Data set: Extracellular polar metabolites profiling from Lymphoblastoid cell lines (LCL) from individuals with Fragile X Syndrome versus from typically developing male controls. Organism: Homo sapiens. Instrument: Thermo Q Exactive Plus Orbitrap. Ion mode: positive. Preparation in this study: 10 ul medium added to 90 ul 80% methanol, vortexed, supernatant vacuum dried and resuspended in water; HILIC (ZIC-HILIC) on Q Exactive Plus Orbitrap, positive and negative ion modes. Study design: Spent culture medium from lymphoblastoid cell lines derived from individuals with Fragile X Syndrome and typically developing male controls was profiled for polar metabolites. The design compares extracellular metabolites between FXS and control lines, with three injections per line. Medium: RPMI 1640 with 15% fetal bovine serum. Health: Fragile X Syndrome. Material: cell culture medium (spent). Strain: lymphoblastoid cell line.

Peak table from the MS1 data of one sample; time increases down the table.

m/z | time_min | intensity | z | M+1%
181.014 | 15.18 | 2.4e4 | - | -
179.126 | 15.20 | 3.4e4 | - | -
292.102 | 15.20 | 3.0e4 | - | -
686.200 | 15.22 | 2.5e4 | - | -
188.005 | 15.22 | 2.2e4 | - | -
112.089 | 15.22 | 1.9e4 | - | -
108.081 | 15.25 | 2.8e4 | - | -
221.892 | 15.30 | 2.7e4 | - | -
105.070 | 15.30 | 2.4e4 | - | -
208.133 | 15.30 | 2.3e4 | - | -
197.154 | 15.32 | 3.4e4 | - | -
162.112 | 15.32 | 2.8e4 | - | -
220.170 | 15.32 | 2.4e4 | - | -
137.984 | 15.32 | 2.4e4 | - | -
213.094 | 15.32 | 1.9e4 | - | -
130.155 | 15.35 | 3.7e4 | - | -
200.128 | 15.35 | 3.2e4 | - | -
172.112 | 15.35 | 2.8e4 | - | -
194.154 | 15.35 | 2.6e4 | - | -
148.087 | 15.35 | 2.5e4 | - | -
150.055 | 15.37 | 3.4e4 | - | -
198.124 | 15.37 | 2.8e4 | - | -
124.041 | 15.40 | 7.4e4 | - | -
133.101 | 15.40 | 4.2e4 | - | -
181.014 | 15.40 | 2.5e4 | - | -
132.166 | 15.42 | 2.9e4 | - | -
212.085 | 15.42 | 2.7e4 | - | -
74.095 | 15.44 | 9.4e4 | - | -
131.156 | 15.44 | 2.9e4 | - | -
137.946 | 15.44 | 2.5e4 | - | -
200.164 | 15.44 | 2.2e4 | - | -
136.062 | 15.47 | 3.2e4 | - | -
120.102 | 15.47 | 3.2e4 | - | -
108.057 | 15.47 | 3.1e4 | - | -
156.149 | 15.47 | 3.0e4 | - | -
151.600 | 15.47 | 3.0e4 | - | -
142.097 | 15.47 | 2.8e4 | - | -
230.175 | 15.47 | 2.6e4 | - | -
130.164 | 15.49 | 4.7e4 | - | -
139.075 | 15.49 | 3.0e4 | - | -
